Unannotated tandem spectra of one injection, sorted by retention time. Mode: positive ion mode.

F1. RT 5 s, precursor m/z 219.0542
(54.9867 71),(71.9499 25),(98.9717 1000),(158.9895 153),(159.0258 331),(203.1348 43)

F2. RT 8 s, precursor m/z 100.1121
(53.0394 37),(55.0544 1000),(83.0829 819),(100.1087 999)

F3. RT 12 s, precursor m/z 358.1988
(88.1081 35),(98.9707 30),(152.0549 29),(165.0629 20),(228.0868 22),(229.0297 38),(256.9527 566),(265.0525 24),(297.9751 23),(341.0786 1000),(341.2013 22)

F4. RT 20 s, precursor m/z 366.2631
(88.1093 389),(179.1124 24),(181.0522 30),(185.0731 55),(201.0356 104),(203.0816 79),(223.0975 80),(265.1173 38),(279.0804 1000),(282.1711 58),(324.1765 38),(331.1257 180),(331.1682 65),(349.1193 97),(349.1910 33),(349.2809 44)

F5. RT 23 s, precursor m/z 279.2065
(67.0553 11),(81.0703 16),(95.0888 11),(98.9758 208),(121.0284 13),(123.1166 116),(140.0726 41),(149.0228 119),(152.0715 9),(158.9961 128),(159.0343 151),(178.1198 37),(188.1103 15),(189.0874 9),(196.9969 11),(197.0776 9),(201.0464 97),(205.0835 16),(206.1166 414),(219.0132 22),(219.0563 34),(219.0928 27),(221.1109 13),(237.1772 9),(262.1799 23),(279.2073 1000)

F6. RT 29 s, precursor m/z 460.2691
(74.0981 158),(91.0554 6),(105.0678 24),(119.0863 81),(121.0662 10),(123.1191 7),(132.1372 11),(135.0802 28),(135.0949 6),(256.9629 5),(387.1754 51),(415.2063 158),(460.2682 1000)

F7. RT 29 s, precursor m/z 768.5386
(376.2590 1000),(393.2862 719),(751.5107 151),(768.5358 214)

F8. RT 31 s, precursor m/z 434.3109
(59.0642 101),(105.0719 12),(106.0756 8),(119.0857 24),(120.0907 18),(121.0942 6),(135.0804 9),(136.0853 8),(283.1406 5),(376.2615 22),(388.1784 7),(389.1864 41),(417.2151 85),(434.3131 1000)

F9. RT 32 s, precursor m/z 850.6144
(376.2601 138),(475.3655 1000),(790.4507 23),(850.6138 121)

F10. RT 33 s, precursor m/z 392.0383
(60.0833 31),(71.0861 28),(85.0326 154),(88.1158 44),(119.0874 39),(149.0233 489),(150.0283 247),(167.0379 108),(185.1342 36),(207.1072 38),(261.1455 43),(271.9423 131),(271.9536 36),(272.1221 55),(279.1622 77),(280.1596 44),(289.9521 38),(296.9101 34),(305.1945 39),(308.1990 97),(309.1935 136),(350.2183 37),(350.9909 99),(357.1887 38),(374.2299 51),(374.2467 175),(375.2477 680),(376.2614 1000)

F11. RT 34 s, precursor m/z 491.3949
(74.0940 10),(88.1153 15),(102.1301 24),(104.0730 14),(104.1099 11),(116.1079 10),(116.1449 346),(376.2689 55),(409.1620 342),(411.3932 8),(431.1253 8),(431.1489 23),(474.3108 28),(491.3957 1000)

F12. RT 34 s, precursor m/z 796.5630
(376.2605 328),(409.1633 977),(410.1666 1000),(421.3187 791),(796.5654 97)

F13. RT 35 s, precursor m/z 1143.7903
(376.2599 592),(393.2868 1000),(751.5099 305),(768.5364 981),(1143.7875 286)

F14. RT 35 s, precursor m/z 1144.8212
(376.2605 597),(377.2636 299),(393.2874 975),(394.2914 497),(751.5096 148),(752.5113 288),(768.5353 536),(769.5413 1000)

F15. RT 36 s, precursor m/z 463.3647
(88.1143 669),(376.2602 150),(463.3636 1000)

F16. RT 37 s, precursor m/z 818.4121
(105.0716 23),(119.0865 106),(135.0842 22),(281.1413 55),(387.1813 247),(404.2048 150),(415.2094 1000),(432.2384 546),(633.5784 33),(818.4091 376)

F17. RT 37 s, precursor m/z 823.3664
(409.1612 280),(437.1940 1000),(823.3635 294)

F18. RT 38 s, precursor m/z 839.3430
(88.1139 28),(453.1674 39),(463.3650 885),(464.3684 1000)

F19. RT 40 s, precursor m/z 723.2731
(309.1473 23),(337.1068 451),(376.2597 33),(392.2406 85),(398.2369 26),(409.1630 1000),(409.2903 35),(437.1962 58),(453.1745 45),(723.2797 186)

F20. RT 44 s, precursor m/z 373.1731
(59.0637 1000),(86.0366 32),(87.0352 60),(88.1134 161),(89.1182 47),(98.9773 51),(102.1313 50),(122.1062 25),(123.1174 57),(181.1606 31),(235.1506 54),(237.1609 109),(252.8851 27),(252.9569 27),(263.2398 90),(271.9384 328),(290.1107 39),(294.8811 49),(297.2052 39),(312.9747 70),(313.0573 30),(313.2153 30),(314.2315 40),(315.2722 91),(338.2797 63),(356.1156 174),(356.2182 75),(356.2992 107)

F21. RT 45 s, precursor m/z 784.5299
(308.1975 36),(370.2959 349),(374.2450 41),(376.2590 1000),(392.2539 397),(393.2854 716),(409.2794 34),(767.5009 134),(784.5270 400)

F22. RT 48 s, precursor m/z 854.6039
(88.1136 28),(463.3659 1000),(479.3565 573),(854.6047 169)

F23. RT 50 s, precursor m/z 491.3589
(59.0657 30),(100.1122 44),(207.1097 21),(224.1437 21),(308.1947 240),(310.8867 19),(351.1180 18),(374.2478 209),(392.2543 577),(431.2153 18),(473.2556 14),(491.3607 1000)

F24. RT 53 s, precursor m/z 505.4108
(88.1150 165),(105.0680 10),(133.0850 9),(209.0818 12),(408.3389 71),(418.3062 55),(425.3693 69),(445.1285 13),(445.2253 8),(445.2968 17),(505.4130 1000)

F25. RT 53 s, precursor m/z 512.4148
(89.0619 43),(100.1115 13),(119.0858 55),(120.0875 57),(133.0864 87),(175.0145 18),(176.0188 10),(177.1113 31),(215.0498 74),(216.0565 35),(293.0956 22),(294.1041 31),(327.2032 349),(333.1212 13),(334.1350 29),(351.1252 56),(393.1430 149),(394.1508 268),(410.1534 15),(411.2018 25),(433.1721 15),(434.1714 39),(434.1891 88),(452.2154 15),(452.2650 12),(479.3550 12),(495.3954 94),(512.4160 1000)

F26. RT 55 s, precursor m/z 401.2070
(59.0636 568),(88.1128 206),(89.1166 115),(102.1316 32),(187.1445 20),(214.9525 14),(236.9338 38),(240.1327 23),(296.9577 114),(340.9388 18),(340.9714 27),(341.0918 45),(341.1077 36),(341.2086 54),(342.1909 18),(383.3117 19),(383.3286 43),(384.2728 106),(401.2062 1000)

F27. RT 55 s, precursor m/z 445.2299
(59.0627 218),(88.1144 54),(102.1272 255),(103.1245 29),(103.1353 83),(122.0778 21),(220.9747 92),(382.2858 56),(384.9175 19),(415.2019 39),(428.2951 139),(428.3410 40),(445.2287 1000)

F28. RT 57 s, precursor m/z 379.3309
(81.0723 20),(123.1188 58),(170.1164 15),(172.9412 28),(196.9405 27),(198.9598 24),(212.9193 13),(214.9547 169),(214.9935 13),(218.1284 17),(220.1561 10),(236.1415 30),(236.1660 54),(256.9673 34),(256.9962 51),(257.9712 32),(258.9360 11),(258.9667 80),(275.0063 11),(278.1151 11),(279.0911 11),(280.0894 23),(306.2448 148),(319.0021 28),(319.1492 28),(337.2160 12),(343.2154 17),(379.3329 1000)

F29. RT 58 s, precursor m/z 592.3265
(88.0771 17),(88.1137 185),(301.2825 21),(354.9891 34),(365.1426 85),(495.3911 60),(512.4088 115),(512.4266 81),(592.3226 1000)

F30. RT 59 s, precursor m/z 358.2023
(85.0301 25),(88.1131 70),(91.0569 54),(98.9747 39),(133.1048 21),(149.0250 50),(152.0619 65),(165.0691 41),(167.0849 24),(247.0523 43),(256.9632 624),(313.1329 55),(313.1522 40),(341.0915 1000),(358.2030 472)

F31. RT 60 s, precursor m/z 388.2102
(88.1110 124),(102.1293 53),(105.0698 14),(111.0519 105),(129.0526 229),(129.0628 30),(131.0812 15),(163.0753 169),(259.1861 64),(267.9740 87),(283.9566 45),(286.9194 67),(328.0818 48),(328.2096 144),(343.1567 74),(370.0896 51),(371.2105 204),(371.2282 140),(371.2372 25),(371.2581 51),(371.3149 337),(371.3348 51),(388.2156 1000)

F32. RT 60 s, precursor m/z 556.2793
(119.0881 36),(133.0852 45),(215.0432 48),(230.2487 33),(257.1462 44),(275.0617 27),(333.1330 29),(371.2289 179),(380.1441 33),(393.1464 214),(397.1491 34),(414.1493 35),(433.1789 80),(511.2223 1000),(522.2824 22),(539.4086 25),(556.2771 542)

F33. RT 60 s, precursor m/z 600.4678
(88.0766 12),(88.1134 60),(89.0613 35),(89.1170 38),(133.0848 61),(135.1013 5),(177.1118 34),(221.0945 20),(272.2626 12),(321.2388 29),(327.1996 12),(371.2342 23),(415.2517 225),(505.1561 33),(513.2312 7),(583.4075 7),(583.4313 21),(583.4573 36),(600.4634 1000)

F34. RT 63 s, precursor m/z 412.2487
(83.0839 42),(83.0902 29),(88.1130 81),(100.1141 851),(102.1330 29),(325.2843 74),(325.3235 23),(339.2164 122),(371.1609 36),(412.2440 1000)

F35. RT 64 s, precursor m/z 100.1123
(53.0417 34),(55.0570 1000),(58.0692 34),(83.0873 748),(100.1145 868)

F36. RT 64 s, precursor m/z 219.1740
(54.9871 68),(71.9512 34),(98.9762 1000),(105.0666 23),(147.0849 21),(149.0962 94),(158.9972 198),(159.0329 312),(159.0839 50),(177.0057 21),(189.1266 201),(201.0720 32),(203.1436 63),(219.1726 725)

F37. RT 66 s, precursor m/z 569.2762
(59.0642 87),(87.0488 10),(105.1076 17),(124.9989 30),(166.0663 14),(184.0745 486),(184.0965 18),(185.0760 123),(551.3221 38),(551.3441 22),(569.2808 1000)

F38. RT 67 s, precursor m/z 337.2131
(59.0638 1000),(84.0841 28),(150.0272 29),(194.0845 44),(210.1224 34),(216.9474 133),(236.1276 36),(254.1580 100),(279.0945 151),(295.1719 54),(309.3032 83),(319.2035 42),(337.2124 896)

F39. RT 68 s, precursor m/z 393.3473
(275.1733 25),(292.2025 47),(293.1864 30),(302.1816 22),(320.2589 40),(376.2594 1000),(393.3469 222)

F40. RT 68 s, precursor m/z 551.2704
(59.0653 65),(119.0496 17),(119.0834 12),(221.0868 20),(370.1068 9),(491.2251 29),(534.2591 31),(551.2713 1000)

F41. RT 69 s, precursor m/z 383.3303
(59.0640 53),(81.0700 37),(88.1161 17),(102.1304 41),(121.1009 15),(130.9305 79),(145.1057 11),(169.1100 18),(172.9805 27),(174.9233 12),(180.9795 24),(191.1970 25),(195.1221 13),(209.0742 20),(216.9667 33),(218.9494 70),(296.2083 58),(301.1395 489),(320.2573 16),(321.0155 32),(322.9884 61),(323.0026 24),(325.2872 53),(338.9989 25),(383.3297 1000)

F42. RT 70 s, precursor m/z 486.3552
(88.1135 322),(100.1121 19),(102.1336 7),(299.1643 56),(387.1764 13),(399.2495 106),(486.3570 1000)

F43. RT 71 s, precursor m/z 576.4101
(133.0851 29),(177.1116 37),(233.1929 27),(277.2098 85),(343.1852 9),(447.2403 22),(453.0467 22),(455.1855 98),(479.3893 112),(481.0339 11),(496.4138 160),(496.4373 17),(516.2354 133),(516.2525 23),(533.2208 47),(559.3763 154),(559.3953 36),(559.4194 24),(576.4072 1000)

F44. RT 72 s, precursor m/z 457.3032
(59.0620 339),(88.1141 108),(132.1400 47),(256.9741 43),(270.2308 67),(299.1562 23),(336.9725 149),(337.2062 37),(399.2630 162),(457.2982 1000)

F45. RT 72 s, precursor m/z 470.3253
(85.0314 27),(88.1130 18),(91.0571 6),(102.1293 8),(117.0704 7),(197.1374 9),(215.1639 12),(370.8352 12),(411.2482 179),(417.3346 13),(435.2570 22),(470.3271 1000)

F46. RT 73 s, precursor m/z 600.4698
(59.0618 48),(89.0634 39),(133.0841 124),(177.1109 42),(221.1310 16),(367.1934 30),(415.2504 171),(415.2712 64),(479.1939 666),(503.1770 183),(503.1957 320),(540.2278 49),(540.2439 280),(542.3292 171),(600.4708 1000)

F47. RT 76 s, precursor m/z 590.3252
(85.0991 30),(87.0429 35),(89.0597 88),(104.1083 45),(121.0640 36),(133.0874 90),(165.0891 45),(177.1152 40),(247.2060 84),(272.2585 31),(273.2158 35),(291.2338 251),(335.2551 43),(335.2649 68),(353.2164 26),(427.3101 58),(441.3063 29),(447.2585 344),(529.9757 43),(531.2499 426),(573.3967 1000),(588.5493 34),(590.3231 979)

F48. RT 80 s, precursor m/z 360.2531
(88.1138 104),(100.1171 39),(105.0330 169),(122.0293 89),(163.0752 1000),(196.9442 24),(214.9564 172),(240.9812 64),(241.9902 22),(257.9656 39),(299.9514 24),(300.0272 42),(311.2190 25),(319.2025 25),(343.0988 170),(343.1542 353),(360.2552 322)

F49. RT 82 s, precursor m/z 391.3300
(57.0743 27),(71.0887 26),(113.1333 23),(123.1193 30),(149.0232 1000),(167.0348 142),(252.1946 24),(261.1496 29),(279.1593 56),(308.1778 21),(318.2411 95),(391.3323 308)

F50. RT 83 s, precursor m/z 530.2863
(103.0407 45),(117.0695 22),(119.0870 22),(131.0861 29),(157.0426 24),(203.1783 32),(269.2227 48),(330.2771 50),(388.2859 20),(389.2700 639),(389.2975 116),(469.2333 16),(470.0194 16),(471.2518 38),(512.3129 17),(530.2931 1000)

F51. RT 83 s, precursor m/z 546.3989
(89.0627 18),(105.0739 6),(121.0672 16),(133.0861 43),(135.0816 6),(147.0808 10),(165.0919 18),(177.1118 23),(184.0722 106),(247.2049 25),(291.2334 64),(315.1785 10),(333.0719 11),(335.2541 12),(403.2330 87),(411.1088 11),(423.3196 6),(451.1268 13),(459.2437 16),(485.1948 25),(485.3627 12),(487.2430 9),(529.1774 9),(529.1974 21),(529.2597 12),(529.3728 293),(544.6569 12),(546.4011 1000)

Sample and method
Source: Mus musculus
Study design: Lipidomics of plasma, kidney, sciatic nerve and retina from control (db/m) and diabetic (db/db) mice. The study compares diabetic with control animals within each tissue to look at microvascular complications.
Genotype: db/db
Material: sciatic nerve
Health: diabetic
Enos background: +/+
Title: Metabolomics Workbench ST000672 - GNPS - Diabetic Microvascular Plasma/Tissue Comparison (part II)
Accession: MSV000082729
